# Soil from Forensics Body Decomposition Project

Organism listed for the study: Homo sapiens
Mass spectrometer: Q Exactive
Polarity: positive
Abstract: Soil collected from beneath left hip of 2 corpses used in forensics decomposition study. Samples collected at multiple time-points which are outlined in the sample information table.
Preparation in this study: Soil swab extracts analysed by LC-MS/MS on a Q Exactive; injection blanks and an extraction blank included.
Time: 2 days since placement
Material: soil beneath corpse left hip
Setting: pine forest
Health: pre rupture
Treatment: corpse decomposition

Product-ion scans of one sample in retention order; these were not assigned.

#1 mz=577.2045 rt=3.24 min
91.058 : 17, 111.042 : 18, 137.061 : 7, 159.042 : 164, 175.039 : 8, 201.055 : 7, 219.062 : 18, 285.010 : 12, 299.066 : 7, 355.069 : 14, 356.076 : 7, 365.100 : 12, 367.121 : 6, 369.136 : 7, 380.122 : 29, 381.129 : 29, 382.137 : 21, 384.154 : 52, 549.208 : 32, 577.204 : 1000

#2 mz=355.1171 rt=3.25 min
90.978 : 65, 91.058 : 294, 95.087 : 36, 109.066 : 41, 109.103 : 31, 121.029 : 64, 137.060 : 735, 151.039 : 1000, 152.042 : 119, 153.056 : 31, 161.061 : 32, 171.046 : 36, 175.078 : 93, 199.039 : 122, 203.071 : 46, 220.937 : 30, 249.094 : 66, 277.087 : 133, 285.009 : 198, 295.101 : 79, 308.905 : 73, 309.114 : 40, 315.161 : 57, 327.127 : 79, 337.112 : 88

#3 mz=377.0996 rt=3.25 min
91.926 : 18, 99.045 : 18, 107.087 : 18, 115.933 : 14, 121.103 : 16, 125.061 : 18, 137.062 : 87, 157.103 : 24, 163.077 : 19, 175.114 : 21, 197.135 : 18, 209.051 : 56, 273.116 : 18, 285.154 : 18, 287.751 : 17, 331.158 : 21, 336.197 : 17, 359.189 : 22, 361.167 : 26, 377.099 : 1000

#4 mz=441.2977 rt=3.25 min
81.071 : 43, 86.098 : 35, 91.055 : 31, 93.071 : 40, 95.050 : 32, 99.045 : 34, 137.061 : 90, 140.070 : 1000, 141.072 : 298, 147.045 : 84, 175.077 : 32, 441.297 : 926

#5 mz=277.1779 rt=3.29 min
80.949 : 39, 81.071 : 28, 95.087 : 43, 105.071 : 14, 107.086 : 18, 109.066 : 40, 109.103 : 27, 111.082 : 41, 119.087 : 15, 121.102 : 16, 123.082 : 45, 131.087 : 15, 145.102 : 16, 147.119 : 15, 149.023 : 470, 149.097 : 15, 157.103 : 39, 159.119 : 15, 161.097 : 17, 173.135 : 34, 213.167 : 38, 213.922 : 91, 219.060 : 37, 231.140 : 16, 231.174 : 78, 231.935 : 25, 235.173 : 49, 277.182 : 1000

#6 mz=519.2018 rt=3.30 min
84.082 : 40, 91.058 : 198, 137.060 : 500, 140.070 : 47, 147.045 : 36, 149.047 : 114, 151.041 : 50, 161.062 : 47, 167.055 : 328, 175.078 : 49, 189.094 : 50, 223.064 : 167, 225.043 : 172, 239.098 : 66, 241.090 : 34, 281.055 : 40, 283.035 : 67, 299.061 : 1000, 300.062 : 220, 301.059 : 93, 321.114 : 33, 335.134 : 45, 344.976 : 145, 345.977 : 67, 347.126 : 84, 359.028 : 90, 365.145 : 66, 395.154 : 60, 415.037 : 103, 416.043 : 36, 448.151 : 123, 449.165 : 55, 501.200 : 51

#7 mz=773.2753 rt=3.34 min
131.051 : 14, 137.048 : 14, 137.061 : 50, 159.042 : 227, 160.046 : 15, 175.036 : 306, 176.041 : 25, 202.061 : 13, 218.057 : 14, 236.068 : 13, 254.867 : 16, 268.973 : 13, 354.110 : 15, 380.129 : 47, 381.136 : 20, 393.132 : 111, 394.139 : 28, 395.150 : 20, 476.127 : 13, 575.200 : 14, 577.215 : 47, 578.218 : 46, 585.655 : 14, 773.276 : 1000

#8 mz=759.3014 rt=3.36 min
82.892 : 18, 86.097 : 22, 91.058 : 177, 92.058 : 18, 100.850 : 18, 137.061 : 65, 147.046 : 31, 149.046 : 35, 159.044 : 128, 167.055 : 187, 168.058 : 19, 175.038 : 65, 189.006 : 19, 225.046 : 72, 226.046 : 21, 239.098 : 97, 240.099 : 30, 281.052 : 29, 285.011 : 24, 299.061 : 333, 300.067 : 136, 301.063 : 63, 338.116 : 28, 344.982 : 41, 355.074 : 28, 356.077 : 24, 359.036 : 100, 359.730 : 21, 360.036 : 76, 416.042 : 25, 427.177 : 23, 429.092 : 30, 503.120 : 21, 523.588 : 22, 592.352 : 21, 759.296 : 1000

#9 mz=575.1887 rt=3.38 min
84.082 : 20, 86.098 : 39, 87.045 : 31, 89.061 : 27, 91.059 : 121, 99.081 : 17, 109.903 : 17, 119.051 : 21, 137.061 : 112, 140.069 : 29, 147.046 : 33, 149.062 : 19, 151.040 : 29, 153.093 : 22, 159.042 : 272, 161.061 : 24, 166.880 : 19, 167.057 : 22, 219.104 : 24, 239.096 : 27, 262.726 : 21, 285.014 : 86, 299.067 : 22, 355.070 : 170, 367.119 : 24, 382.138 : 150, 430.700 : 20, 527.179 : 34, 545.186 : 114, 546.183 : 20, 547.202 : 75, 575.189 : 1000

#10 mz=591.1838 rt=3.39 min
91.058 : 139, 123.005 : 79, 137.060 : 54, 159.042 : 680, 160.048 : 70, 167.057 : 29, 201.052 : 37, 218.058 : 29, 239.094 : 53, 259.057 : 32, 268.982 : 23, 285.009 : 125, 299.062 : 60, 303.025 : 24, 355.069 : 190, 373.087 : 22, 561.173 : 202, 562.177 : 83, 591.183 : 1000

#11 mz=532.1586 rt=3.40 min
84.046 : 16, 84.082 : 49, 86.098 : 19, 89.061 : 14, 93.071 : 11, 107.087 : 19, 119.087 : 14, 136.078 : 47, 137.061 : 57, 140.069 : 19, 147.046 : 20, 151.040 : 16, 161.061 : 15, 189.095 : 12, 251.310 : 10, 278.082 : 20, 278.696 : 12, 422.125 : 23, 483.566 : 12, 532.158 : 1000

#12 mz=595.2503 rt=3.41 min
91.058 : 89, 111.042 : 31, 137.061 : 17, 140.069 : 16, 147.044 : 61, 151.040 : 14, 159.042 : 234, 160.048 : 24, 167.058 : 18, 189.055 : 19, 223.065 : 12, 225.047 : 17, 239.098 : 16, 285.014 : 39, 286.015 : 25, 287.013 : 20, 287.060 : 26, 299.062 : 69, 300.067 : 20, 301.065 : 17, 309.079 : 19, 355.071 : 51, 356.076 : 26, 357.067 : 51, 358.075 : 15, 369.135 : 9, 384.154 : 71, 385.167 : 23, 421.001 : 16, 447.351 : 8, 595.251 : 1000

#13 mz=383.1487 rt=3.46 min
131.049 : 111, 137.060 : 1000, 138.063 : 86, 151.041 : 33, 151.077 : 31, 161.062 : 302, 162.065 : 36, 163.075 : 77, 175.078 : 40, 187.075 : 242, 188.081 : 33, 201.058 : 32, 201.094 : 32, 229.090 : 40, 247.100 : 79, 315.100 : 47, 347.127 : 74, 365.139 : 125, 366.148 : 36, 383.152 : 48

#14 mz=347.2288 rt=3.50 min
81.071 : 113, 93.071 : 147, 95.087 : 213, 107.087 : 245, 109.102 : 290, 119.087 : 205, 121.102 : 171, 131.087 : 176, 135.082 : 201, 137.061 : 301, 145.103 : 196, 147.081 : 145, 149.098 : 175, 159.119 : 229, 197.135 : 108, 203.109 : 223, 205.125 : 97, 213.129 : 106, 225.167 : 108, 227.146 : 103, 233.118 : 175, 239.182 : 100, 241.125 : 233, 248.169 : 345, 257.195 : 249, 267.174 : 339, 283.169 : 1000, 284.177 : 250, 285.184 : 534, 301.179 : 335, 303.164 : 96, 303.201 : 439, 313.185 : 237, 329.174 : 654, 330.183 : 244, 331.190 : 857

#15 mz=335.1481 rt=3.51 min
81.071 : 21, 93.071 : 43, 95.087 : 45, 105.071 : 42, 107.087 : 63, 109.103 : 42, 111.081 : 22, 119.086 : 22, 121.103 : 54, 123.082 : 42, 133.103 : 45, 135.119 : 50, 137.061 : 45, 137.097 : 22, 145.103 : 40, 147.119 : 49, 149.073 : 21, 149.098 : 39, 151.113 : 21, 157.103 : 21, 159.119 : 47, 161.134 : 22, 171.119 : 21, 173.135 : 43, 229.061 : 356, 253.197 : 26, 271.174 : 45, 271.210 : 51, 289.215 : 73, 290.085 : 48, 299.090 : 21, 299.205 : 39, 317.179 : 82, 317.216 : 83, 319.195 : 47, 335.152 : 1000

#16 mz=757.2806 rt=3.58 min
91.059 : 48, 91.918 : 7, 129.104 : 8, 137.061 : 43, 140.070 : 12, 147.046 : 7, 149.046 : 10, 151.040 : 10, 159.044 : 37, 161.061 : 9, 167.056 : 55, 175.037 : 108, 204.079 : 9, 217.085 : 12, 225.045 : 15, 239.099 : 40, 257.214 : 8, 287.057 : 10, 299.061 : 175, 300.066 : 13, 311.793 : 7, 336.100 : 15, 355.075 : 29, 359.035 : 61, 360.033 : 12, 400.156 : 9, 401.160 : 10, 415.043 : 14, 429.096 : 37, 503.113 : 10, 505.188 : 16, 519.206 : 9, 545.197 : 9, 560.207 : 16, 727.275 : 8, 757.281 : 1000

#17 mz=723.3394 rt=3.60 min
91.925 : 35, 121.066 : 35, 131.051 : 51, 137.060 : 1000, 138.065 : 98, 140.070 : 267, 147.044 : 72, 147.083 : 40, 151.075 : 113, 153.057 : 228, 163.077 : 241, 167.072 : 42, 171.083 : 38, 175.075 : 100, 179.070 : 107, 187.078 : 39, 189.091 : 102, 203.107 : 75, 219.101 : 113, 220.108 : 34, 271.100 : 35, 310.161 : 35, 311.133 : 36, 325.148 : 39, 341.138 : 79

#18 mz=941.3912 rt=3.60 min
84.082 : 21, 104.908 : 17, 137.061 : 41, 151.040 : 32, 159.044 : 384, 160.047 : 30, 175.039 : 127, 202.862 : 19, 204.061 : 24, 204.079 : 107, 232.891 : 19, 242.084 : 18, 244.817 : 19, 247.096 : 29, 295.099 : 90, 296.107 : 129, 384.161 : 35, 385.164 : 44, 399.146 : 28, 489.199 : 32, 519.198 : 535, 520.207 : 239, 521.218 : 39, 549.222 : 29, 713.312 : 33, 714.307 : 38, 744.325 : 40, 755.301 : 24, 941.390 : 1000

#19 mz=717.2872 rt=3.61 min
131.049 : 48, 137.060 : 1000, 138.063 : 100, 147.046 : 30, 151.041 : 39, 151.077 : 61, 163.075 : 137, 175.075 : 73, 189.091 : 92, 203.109 : 37, 219.101 : 250, 271.096 : 116, 273.116 : 40, 297.117 : 30, 429.177 : 37, 461.193 : 71, 635.267 : 45

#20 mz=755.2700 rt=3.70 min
137.059 : 82, 140.069 : 26, 159.042 : 100, 163.077 : 14, 175.036 : 103, 175.077 : 16, 202.060 : 81, 212.838 : 11, 266.175 : 22, 335.092 : 32, 336.104 : 52, 396.123 : 26, 397.132 : 25, 398.136 : 16, 560.210 : 18, 725.269 : 27, 755.266 : 1000

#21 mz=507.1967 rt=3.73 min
91.056 : 102, 119.049 : 149, 137.060 : 1000, 138.065 : 120, 147.044 : 231, 148.047 : 66, 149.060 : 194, 151.075 : 812, 152.079 : 108, 163.076 : 49, 175.075 : 109, 179.070 : 255, 180.074 : 53, 187.075 : 48, 199.075 : 485, 200.079 : 69, 259.097 : 150, 266.172 : 60, 291.101 : 267, 292.111 : 65, 303.106 : 55, 305.117 : 75, 309.111 : 50, 321.111 : 192, 322.116 : 73, 323.127 : 234, 324.131 : 69, 335.127 : 274, 336.131 : 72, 337.144 : 49, 351.122 : 66, 418.140 : 88, 419.152 : 46, 459.179 : 132, 460.190 : 47, 489.200 : 56

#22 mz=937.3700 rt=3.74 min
111.043 : 31, 137.061 : 97, 159.041 : 992, 160.047 : 39, 175.036 : 472, 202.063 : 34, 356.126 : 34, 384.161 : 243, 385.165 : 35, 397.164 : 226, 413.163 : 113, 516.182 : 37, 520.209 : 34, 580.236 : 115, 581.246 : 116, 937.358 : 1000

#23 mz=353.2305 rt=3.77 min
81.071 : 8, 91.058 : 56, 93.071 : 8, 95.087 : 24, 107.087 : 8, 109.103 : 20, 123.082 : 9, 124.089 : 24, 133.103 : 17, 135.118 : 10, 137.060 : 61, 147.044 : 12, 147.118 : 11, 148.088 : 15, 151.041 : 25, 151.076 : 8, 175.077 : 9, 187.077 : 9, 230.119 : 8, 230.140 : 119, 231.146 : 26, 249.092 : 10, 271.172 : 8, 273.189 : 8, 275.074 : 26, 277.086 : 43, 285.009 : 47, 291.106 : 9, 308.905 : 28, 309.114 : 16, 321.076 : 141, 322.079 : 53, 323.090 : 7, 335.096 : 10, 335.226 : 10, 353.229 : 1000

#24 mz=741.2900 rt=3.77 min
111.043 : 79, 137.060 : 107, 159.042 : 665, 160.048 : 55, 202.061 : 22, 217.083 : 108, 299.066 : 54, 369.136 : 26, 384.154 : 603, 385.158 : 172, 741.287 : 1000

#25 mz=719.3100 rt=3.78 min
131.050 : 43, 137.060 : 1000, 138.063 : 113, 140.069 : 34, 147.044 : 93, 151.041 : 68, 151.077 : 59, 163.075 : 124, 175.078 : 215, 187.079 : 60, 189.091 : 128, 219.101 : 302, 271.101 : 99, 299.132 : 31, 612.245 : 68, 665.276 : 42

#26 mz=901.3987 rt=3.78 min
131.051 : 61, 137.060 : 1000, 138.063 : 81, 151.075 : 135, 163.075 : 209, 171.083 : 34, 175.075 : 56, 187.075 : 38, 189.091 : 59, 201.094 : 34, 203.107 : 86, 219.101 : 129, 253.086 : 41, 271.101 : 34, 285.117 : 50, 505.231 : 35

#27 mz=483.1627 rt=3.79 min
95.087 : 30, 107.050 : 62, 119.051 : 165, 137.060 : 1000, 138.065 : 78, 140.069 : 38, 147.044 : 751, 148.049 : 59, 151.040 : 55, 151.077 : 32, 167.034 : 215, 179.037 : 78, 179.070 : 502, 180.076 : 50, 191.034 : 103, 197.083 : 52, 203.072 : 33, 221.044 : 158, 239.058 : 60, 287.091 : 568, 288.100 : 116, 295.063 : 63, 315.086 : 161, 327.087 : 264, 328.095 : 70, 435.150 : 60, 447.143 : 140, 447.355 : 30, 448.153 : 54, 465.162 : 77

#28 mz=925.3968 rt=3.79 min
111.042 : 116, 159.042 : 1000, 160.045 : 68, 175.037 : 42, 217.083 : 125, 369.131 : 58, 383.145 : 32, 384.154 : 473, 385.158 : 126, 925.397 : 734

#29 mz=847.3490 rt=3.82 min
111.043 : 13, 137.060 : 136, 140.069 : 15, 147.045 : 14, 159.042 : 389, 160.047 : 13, 163.077 : 13, 175.037 : 286, 175.078 : 12, 176.042 : 17, 203.070 : 16, 377.163 : 60, 384.161 : 51, 397.162 : 108, 411.184 : 48, 412.188 : 14, 428.181 : 14, 519.208 : 15, 580.239 : 14, 581.238 : 81, 582.242 : 26, 650.272 : 12, 765.249 : 12, 847.349 : 1000

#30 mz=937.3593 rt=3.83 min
111.043 : 104, 137.061 : 81, 159.042 : 1000, 160.047 : 109, 175.039 : 317, 176.042 : 32, 379.125 : 31, 383.151 : 33, 384.153 : 612, 385.158 : 182, 396.120 : 65, 397.169 : 39, 515.177 : 85, 516.180 : 44, 937.359 : 906

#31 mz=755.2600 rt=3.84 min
123.006 : 33, 137.059 : 128, 140.070 : 22, 159.042 : 729, 160.048 : 68, 175.039 : 93, 185.060 : 75, 202.060 : 203, 203.066 : 25, 204.077 : 22, 259.062 : 96, 367.121 : 24, 381.134 : 23, 382.144 : 107, 396.118 : 119, 397.130 : 76, 755.266 : 1000

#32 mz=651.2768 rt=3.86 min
91.058 : 60, 111.042 : 116, 137.060 : 80, 140.070 : 33, 147.046 : 37, 159.042 : 875, 160.047 : 112, 201.053 : 118, 289.104 : 320, 290.108 : 64, 359.028 : 66, 369.134 : 32, 384.154 : 426, 385.092 : 39, 385.116 : 39, 385.161 : 1000, 386.165 : 210, 429.097 : 37, 533.224 : 52, 651.277 : 865

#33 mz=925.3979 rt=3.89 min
91.924 : 36, 111.043 : 51, 137.060 : 324, 151.040 : 62, 159.042 : 729, 160.047 : 40, 161.061 : 47, 175.038 : 106, 187.077 : 37, 189.093 : 45, 203.070 : 59, 217.087 : 147, 219.104 : 37, 384.160 : 178, 385.166 : 140, 925.396 : 1000

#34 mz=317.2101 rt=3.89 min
81.070 : 170, 95.086 : 271, 107.086 : 229, 109.103 : 243, 119.087 : 142, 121.101 : 367, 123.118 : 338, 131.086 : 261, 133.101 : 236, 139.112 : 213, 145.101 : 483, 147.117 : 204, 149.098 : 195, 155.085 : 193, 159.117 : 182, 163.112 : 143, 171.117 : 164, 173.132 : 228, 191.146 : 136, 197.132 : 243, 211.148 : 375, 213.163 : 212, 215.143 : 261, 227.179 : 310, 243.210 : 140, 253.195 : 502, 254.199 : 139, 255.210 : 853, 271.060 : 135, 271.174 : 210, 271.210 : 681, 272.213 : 163, 273.191 : 187, 273.221 : 1000, 299.199 : 423, 301.215 : 829

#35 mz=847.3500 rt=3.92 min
91.925 : 23, 100.866 : 23, 131.051 : 29, 137.060 : 238, 140.069 : 31, 147.044 : 64, 151.040 : 29, 159.044 : 129, 171.828 : 21, 175.039 : 240, 178.039 : 24, 273.119 : 29, 377.156 : 170, 427.177 : 31, 455.179 : 93, 545.033 : 28, 581.248 : 128, 587.886 : 26, 659.483 : 26, 725.566 : 25, 847.350 : 1000

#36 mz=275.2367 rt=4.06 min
81.070 : 840, 83.086 : 247, 85.065 : 272, 93.070 : 543, 95.086 : 925, 99.081 : 344, 99.988 : 222, 105.070 : 559, 107.086 : 562, 109.101 : 603, 119.086 : 603, 121.101 : 1000, 123.082 : 295, 123.117 : 363, 131.086 : 469, 133.101 : 626, 135.117 : 817, 145.101 : 846, 147.081 : 287, 147.117 : 799, 149.132 : 808, 159.119 : 512, 161.132 : 472, 163.150 : 360, 173.132 : 667, 175.151 : 436, 177.164 : 417, 187.148 : 604, 189.167 : 252, 201.163 : 393, 213.163 : 246, 229.159 : 290, 229.195 : 546, 231.174 : 440, 257.226 : 354, 259.174 : 222

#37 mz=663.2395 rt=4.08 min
123.005 : 47, 137.060 : 45, 140.068 : 39, 159.042 : 536, 160.045 : 56, 201.052 : 76, 289.104 : 144, 397.125 : 1000, 398.129 : 271, 663.240 : 711

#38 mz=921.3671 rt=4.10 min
111.042 : 105, 159.042 : 1000, 160.045 : 79, 369.129 : 45, 380.123 : 43, 384.154 : 745, 385.158 : 148, 533.214 : 33, 563.224 : 40, 921.365 : 152

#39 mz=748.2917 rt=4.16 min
89.061 : 33, 131.050 : 58, 137.060 : 1000, 138.064 : 102, 140.069 : 108, 147.046 : 143, 151.040 : 98, 151.077 : 42, 161.061 : 44, 163.078 : 48, 175.078 : 166, 187.078 : 46, 189.093 : 104, 219.103 : 47, 270.091 : 60, 271.096 : 31, 277.089 : 51, 279.105 : 35, 307.099 : 48, 309.117 : 48, 310.124 : 32, 321.117 : 49, 322.124 : 51, 355.122 : 30, 475.179 : 42, 559.206 : 38, 655.258 : 57, 695.259 : 47, 713.270 : 45

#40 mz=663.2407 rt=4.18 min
81.071 : 7, 95.086 : 7, 109.066 : 12, 121.102 : 10, 123.006 : 11, 131.050 : 7, 137.060 : 71, 140.070 : 28, 147.045 : 12, 147.082 : 8, 151.040 : 26, 159.042 : 185, 159.119 : 8, 163.076 : 9, 175.114 : 8, 177.056 : 9, 187.077 : 9, 192.768 : 8, 202.062 : 13, 203.071 : 30, 291.161 : 12, 315.200 : 14, 350.205 : 8, 397.133 : 46, 436.260 : 9, 517.697 : 7, 574.522 : 9, 656.759 : 8, 663.240 : 1000
